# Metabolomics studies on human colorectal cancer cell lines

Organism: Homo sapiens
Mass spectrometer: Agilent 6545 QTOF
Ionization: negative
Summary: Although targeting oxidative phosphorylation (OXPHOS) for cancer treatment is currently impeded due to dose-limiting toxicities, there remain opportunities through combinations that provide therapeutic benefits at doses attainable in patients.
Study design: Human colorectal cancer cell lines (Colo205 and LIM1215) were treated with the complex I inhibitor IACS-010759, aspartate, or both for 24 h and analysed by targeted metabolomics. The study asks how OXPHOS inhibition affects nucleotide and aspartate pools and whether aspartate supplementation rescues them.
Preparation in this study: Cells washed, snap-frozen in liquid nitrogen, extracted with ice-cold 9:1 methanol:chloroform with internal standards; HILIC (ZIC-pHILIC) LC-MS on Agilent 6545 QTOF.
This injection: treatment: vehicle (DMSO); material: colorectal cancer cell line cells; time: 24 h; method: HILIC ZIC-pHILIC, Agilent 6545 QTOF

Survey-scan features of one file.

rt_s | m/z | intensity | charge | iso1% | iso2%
219 | 66.010 | 5.7e3 | - | - | -
219 | 644.959 | 5.6e3 | - | - | -
219 | 421.250 | 4.2e3 | - | - | -
219 | 199.170 | 4.0e3 | - | - | -
219 | 255.123 | 3.9e3 | - | - | -
219 | 327.251 | 3.5e3 | - | - | -
219 | 223.188 | 2.9e3 | - | - | -
219 | 277.143 | 2.9e3 | - | - | -
220 | 341.188 | 4.5e3 | - | - | -
220 | 373.220 | 3.4e3 | - | - | -
220 | 229.180 | 3.4e3 | - | - | -
220 | 335.184 | 2.9e3 | - | - | -
221 | 421.225 | 6.3e3 | - | - | -
221 | 241.163 | 3.6e3 | - | - | -
221 | 323.116 | 2.9e3 | - | - | -
221 | 283.152 | 2.9e3 | - | - | -
221 | 231.159 | 2.6e3 | - | - | -
221 | 209.171 | 2.2e3 | - | - | -
221 | 371.241 | 2.1e3 | - | - | -
221 | 109.934 | 2.1e3 | - | - | -
221 | 307.186 | 2.0e3 | - | - | -
221 | 794.949 | 4.2e3 | - | - | -
221 | 544.989 | 3.8e3 | - | - | -
221 | 597.304 | 3.5e3 | - | - | -
221 | 337.201 | 3.4e3 | - | - | -
221 | 655.448 | 3.2e3 | - | - | -
221 | 250.977 | 2.8e3 | - | - | -
221 | 415.266 | 2.8e3 | - | - | -
221 | 193.097 | 2.5e3 | - | - | -
221 | 245.173 | 2.0e3 | - | - | -
222 | 744.952 | 4.8e3 | - | - | -
222 | 490.305 | 2.4e3 | - | - | -
222 | 259.154 | 2.1e3 | - | - | -
223 | 353.047 | 4.7e3 | - | - | -
223 | 273.133 | 3.3e3 | - | - | -
223 | 171.139 | 3.0e3 | - | - | -
223 | 733.493 | 2.4e3 | - | - | -
223 | 689.522 | 2.4e3 | - | - | -
223 | 270.165 | 1.9e3 | - | - | -
223 | 281.138 | 2.3e3 | - | - | -
